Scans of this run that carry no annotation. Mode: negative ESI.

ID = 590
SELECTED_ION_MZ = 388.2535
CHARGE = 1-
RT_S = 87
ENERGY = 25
m/z, intensidade
388.2523, 1000
76.9991, 126
87.0625, 124
353.9182, 116
168.9547, 105
END

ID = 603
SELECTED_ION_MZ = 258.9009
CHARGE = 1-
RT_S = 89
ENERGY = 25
m/z, intensidade
200.8584, 1000
99.9244, 205
215.8166, 18
146.9377, 11
END

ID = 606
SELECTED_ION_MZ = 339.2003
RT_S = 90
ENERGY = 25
m/z, intensidade
339.1993, 1000
220.8459, 192
156.9795, 57
113.9244, 53
158.9748, 47
115.9195, 46
87.0011, 40
296.7499, 38
335.0328, 38
98.9375, 36
198.2219, 31
END

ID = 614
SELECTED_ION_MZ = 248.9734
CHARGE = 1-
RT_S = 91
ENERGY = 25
m/z, intensidade
248.9731, 1000
249.0266, 7
248.9194, 7
249.0158, 6
248.9315, 5
END

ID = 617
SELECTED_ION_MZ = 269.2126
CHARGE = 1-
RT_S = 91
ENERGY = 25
m/z, intensidade
269.2123, 1000
253.1981, 73
219.1278, 72
114.9457, 71
END

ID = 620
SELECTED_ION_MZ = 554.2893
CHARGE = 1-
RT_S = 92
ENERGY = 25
m/z, intensidade
329.2485, 1000
97.4787, 319
103.2327, 263
97.2503, 235
89.2185, 232
84.8418, 232
132.5753, 228
81.8729, 204
END

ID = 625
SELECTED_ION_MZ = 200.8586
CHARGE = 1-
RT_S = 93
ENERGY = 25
m/z, intensidade
200.8587, 1000
99.9244, 204
139.1120, 13
183.1024, 7
115.9194, 6
END

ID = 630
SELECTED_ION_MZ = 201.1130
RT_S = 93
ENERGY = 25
m/z, intensidade
99.9245, 1000
201.1129, 151
139.1115, 61
100.9244, 49
183.1021, 32
115.9194, 26
END

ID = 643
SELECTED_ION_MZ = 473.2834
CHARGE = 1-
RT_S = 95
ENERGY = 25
m/z, intensidade
473.2826, 1000
88.9788, 59
390.4869, 59
293.5749, 57
278.5277, 51
END

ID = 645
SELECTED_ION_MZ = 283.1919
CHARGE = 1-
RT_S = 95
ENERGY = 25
m/z, intensidade
283.1909, 1000
96.0869, 331
107.0340, 301
END

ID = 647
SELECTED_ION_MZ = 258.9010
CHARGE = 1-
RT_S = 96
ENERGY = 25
m/z, intensidade
200.8584, 1000
99.9244, 218
215.8167, 23
END

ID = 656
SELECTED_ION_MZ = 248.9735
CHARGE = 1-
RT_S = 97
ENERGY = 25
m/z, intensidade
248.9732, 1000
249.0266, 7
248.9193, 7
249.0158, 6
END

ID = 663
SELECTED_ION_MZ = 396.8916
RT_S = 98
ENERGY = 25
m/z, intensidade
192.9291, 1000
146.9227, 883
97.4756, 589
80.1380, 408
116.9171, 391
END

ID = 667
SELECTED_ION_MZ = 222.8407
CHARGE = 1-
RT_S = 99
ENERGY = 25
m/z, intensidade
222.8404, 1000
199.8507, 339
99.9244, 201
END

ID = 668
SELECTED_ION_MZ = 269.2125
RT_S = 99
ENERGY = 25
m/z, intensidade
269.2118, 1000
200.8806, 77
END

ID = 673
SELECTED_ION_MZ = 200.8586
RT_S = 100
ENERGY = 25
m/z, intensidade
200.8588, 1000
99.9244, 189
139.1121, 16
115.9194, 8
157.0870, 6
183.1030, 6
END

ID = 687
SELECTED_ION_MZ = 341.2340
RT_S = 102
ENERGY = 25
m/z, intensidade
222.8405, 1000
115.9194, 602
158.9745, 555
100.9322, 283
297.2437, 153
223.8410, 106
199.8496, 60
130.0001, 48
237.0820, 41
197.0573, 38
155.9459, 34
END

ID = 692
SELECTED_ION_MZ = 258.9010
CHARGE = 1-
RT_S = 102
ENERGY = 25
m/z, intensidade
200.8584, 1000
99.9244, 161
END

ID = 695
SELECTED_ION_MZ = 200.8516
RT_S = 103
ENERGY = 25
m/z, intensidade
99.9244, 1000
139.1123, 34
183.1021, 32
115.9196, 32
END

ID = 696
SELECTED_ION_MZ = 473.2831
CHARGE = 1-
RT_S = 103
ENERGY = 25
m/z, intensidade
473.2834, 1000
329.0927, 47
242.2468, 41
104.0610, 40
END

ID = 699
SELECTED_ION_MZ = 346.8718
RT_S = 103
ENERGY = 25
m/z, intensidade
248.9724, 1000
318.2597, 695
178.1913, 691
281.1742, 626
91.0247, 577
END

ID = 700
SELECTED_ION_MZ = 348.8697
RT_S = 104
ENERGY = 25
m/z, intensidade
97.4777, 1000
248.9743, 418
187.4334, 412
172.7285, 349
229.6770, 349
128.8249, 297
END

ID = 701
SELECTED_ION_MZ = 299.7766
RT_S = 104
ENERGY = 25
m/z, intensidade
299.7767, 1000
97.4774, 637
115.1587, 398
195.0163, 375
182.3278, 366
170.4348, 355
END

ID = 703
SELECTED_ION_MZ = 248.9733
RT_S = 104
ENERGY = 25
m/z, intensidade
248.9731, 1000
249.0267, 7
248.9194, 7
249.0158, 6
248.9315, 5
END

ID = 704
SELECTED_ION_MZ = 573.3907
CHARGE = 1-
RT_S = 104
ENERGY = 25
m/z, intensidade
288.2928, 1000
513.3690, 358
433.8042, 38
271.7419, 32
END

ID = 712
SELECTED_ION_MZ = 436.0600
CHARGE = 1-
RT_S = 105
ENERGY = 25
m/z, intensidade
391.0604, 1000
436.0610, 244
283.7982, 172
107.0138, 164
78.0103, 148
END

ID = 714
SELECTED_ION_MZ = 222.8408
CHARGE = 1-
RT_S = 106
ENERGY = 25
m/z, intensidade
222.8403, 1000
199.8505, 333
99.9244, 213
200.0712, 45
154.0785, 41
183.9264, 40
162.8931, 38
END

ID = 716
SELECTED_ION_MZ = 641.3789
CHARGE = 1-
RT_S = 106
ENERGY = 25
m/z, intensidade
112.9844, 1000
569.8150, 91
390.3799, 88
549.4182, 86
END

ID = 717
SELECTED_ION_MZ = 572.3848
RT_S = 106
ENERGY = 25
m/z, intensidade
287.2863, 1000
512.3626, 637
224.0696, 127
280.8374, 116
178.0554, 107
435.8173, 103
75.9470, 102
101.9573, 101
110.0419, 98
545.4216, 96
236.8050, 94
238.0058, 94
127.9017, 93
END

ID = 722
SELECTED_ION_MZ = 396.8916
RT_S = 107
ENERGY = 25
m/z, intensidade
146.9226, 1000
102.9315, 642
194.0360, 493
116.0831, 450
END

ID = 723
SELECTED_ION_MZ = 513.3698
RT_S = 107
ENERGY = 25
m/z, intensidade
288.2927, 1000
513.3691, 274
224.0688, 79
242.0799, 24
168.0427, 13
287.2863, 10
END

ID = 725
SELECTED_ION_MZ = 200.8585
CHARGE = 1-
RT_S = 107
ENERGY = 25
m/z, intensidade
200.8590, 1000
99.9245, 210
139.1118, 46
183.1033, 23
157.0865, 15
75.0069, 13
143.1069, 13
115.9199, 10
172.8840, 8
92.0420, 8
END

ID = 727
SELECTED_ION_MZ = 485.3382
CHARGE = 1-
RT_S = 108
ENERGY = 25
m/z, intensidade
288.2927, 1000
485.3385, 114
288.2596, 34
99.0423, 21
140.0101, 20
465.1697, 19
287.1561, 17
238.8992, 17
130.9630, 17
197.2379, 17
77.9833, 16
END

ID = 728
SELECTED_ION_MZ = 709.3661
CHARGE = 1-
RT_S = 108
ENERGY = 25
m/z, intensidade
112.9844, 1000
180.9730, 57
627.4269, 45
109.8664, 43
342.2262, 43
257.8102, 43
352.4025, 42
END

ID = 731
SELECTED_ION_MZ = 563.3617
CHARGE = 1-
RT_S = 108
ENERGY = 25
m/z, intensidade
288.2928, 1000
513.3674, 617
224.0690, 157
173.0198, 146
243.0632, 144
END

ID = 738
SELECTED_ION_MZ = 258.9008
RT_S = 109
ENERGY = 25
m/z, intensidade
200.8583, 1000
99.9246, 134
215.8171, 30
246.7421, 26
99.9294, 25
END

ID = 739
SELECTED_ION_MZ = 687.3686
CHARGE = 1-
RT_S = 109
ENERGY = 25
m/z, intensidade
158.9747, 1000
115.9195, 840
100.9317, 320
264.7856, 92
383.4437, 85
116.9649, 77
END

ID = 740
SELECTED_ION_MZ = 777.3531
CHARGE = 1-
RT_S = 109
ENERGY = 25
m/z, intensidade
112.9844, 1000
180.9736, 125
655.7465, 86
724.2175, 72
166.0925, 70
428.3149, 69
438.4369, 68
END

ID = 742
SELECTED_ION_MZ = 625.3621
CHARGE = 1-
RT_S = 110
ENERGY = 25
m/z, intensidade
96.9682, 1000
78.9572, 171
533.2609, 79
247.0401, 76
279.2825, 72
151.1392, 70
169.1002, 66
166.8008, 64
END

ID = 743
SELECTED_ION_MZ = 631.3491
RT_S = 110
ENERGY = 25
m/z, intensidade
102.9554, 1000
507.5020, 150
431.4663, 144
98.8830, 125
113.9010, 117
216.0239, 115
END

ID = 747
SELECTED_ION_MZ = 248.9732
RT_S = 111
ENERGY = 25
m/z, intensidade
248.9731, 1000
248.9191, 7
249.0264, 7
END

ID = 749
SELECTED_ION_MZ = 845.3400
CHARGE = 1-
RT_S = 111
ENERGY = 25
m/z, intensidade
112.9844, 1000
248.9612, 358
248.9086, 221
75.8866, 155
738.6085, 155
99.8881, 118
END

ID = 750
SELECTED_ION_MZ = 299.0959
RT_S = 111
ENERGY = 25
m/z, intensidade
299.0952, 1000
116.9273, 691
229.9784, 293
100.9322, 178
255.8489, 167
115.9195, 141
END

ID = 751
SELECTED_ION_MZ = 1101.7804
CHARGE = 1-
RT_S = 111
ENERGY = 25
m/z, intensidade
513.3711, 1000
288.2912, 534
262.2463, 117
423.7584, 111
146.1860, 99
210.9153, 94
END

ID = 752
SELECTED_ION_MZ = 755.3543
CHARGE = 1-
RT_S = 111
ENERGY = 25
m/z, intensidade
158.9746, 1000
115.9193, 342
100.9316, 152
577.2126, 152
613.4247, 147
223.1348, 141
546.3762, 139
END

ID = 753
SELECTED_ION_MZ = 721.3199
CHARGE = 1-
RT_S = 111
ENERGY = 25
m/z, intensidade
146.9221, 1000
90.9316, 482
192.9286, 458
306.6878, 250
463.3010, 245
334.2607, 224
END

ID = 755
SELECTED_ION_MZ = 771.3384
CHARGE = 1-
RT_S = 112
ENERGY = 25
m/z, intensidade
174.9555, 1000
507.2474, 153
357.2319, 123
102.0012, 122
271.8530, 120
242.9445, 118
END

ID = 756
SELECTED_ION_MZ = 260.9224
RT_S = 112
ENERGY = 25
m/z, intensidade
187.0968, 1000
125.0958, 797
202.8581, 553
243.7491, 325
END

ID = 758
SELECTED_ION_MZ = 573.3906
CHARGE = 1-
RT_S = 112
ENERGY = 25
m/z, intensidade
288.2927, 1000
513.3692, 774
224.0689, 103
242.0799, 18
288.3257, 15
END

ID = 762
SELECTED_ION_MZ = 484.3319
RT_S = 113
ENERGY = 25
m/z, intensidade
287.2863, 1000
484.3313, 173
236.9942, 60
196.0376, 51
END

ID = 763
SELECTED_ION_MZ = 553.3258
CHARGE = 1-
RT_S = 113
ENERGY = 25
m/z, intensidade
288.2923, 1000
485.3360, 626
82.4784, 90
162.8476, 90
END

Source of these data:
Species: Homo sapiens
Acquired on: Thermo Q Exactive Orbitrap
Preparation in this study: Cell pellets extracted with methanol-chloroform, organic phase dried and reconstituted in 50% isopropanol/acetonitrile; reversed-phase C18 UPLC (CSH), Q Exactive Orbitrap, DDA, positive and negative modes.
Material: renal cancer cells
Genotype: STBD1 knockdown (shSTBD1)
Method: negative ion mode
Strain: RCC4
Extract: methanol-chloroform lipid extraction
Medium: DMEM with 10% fetal bovine serum
Dataset: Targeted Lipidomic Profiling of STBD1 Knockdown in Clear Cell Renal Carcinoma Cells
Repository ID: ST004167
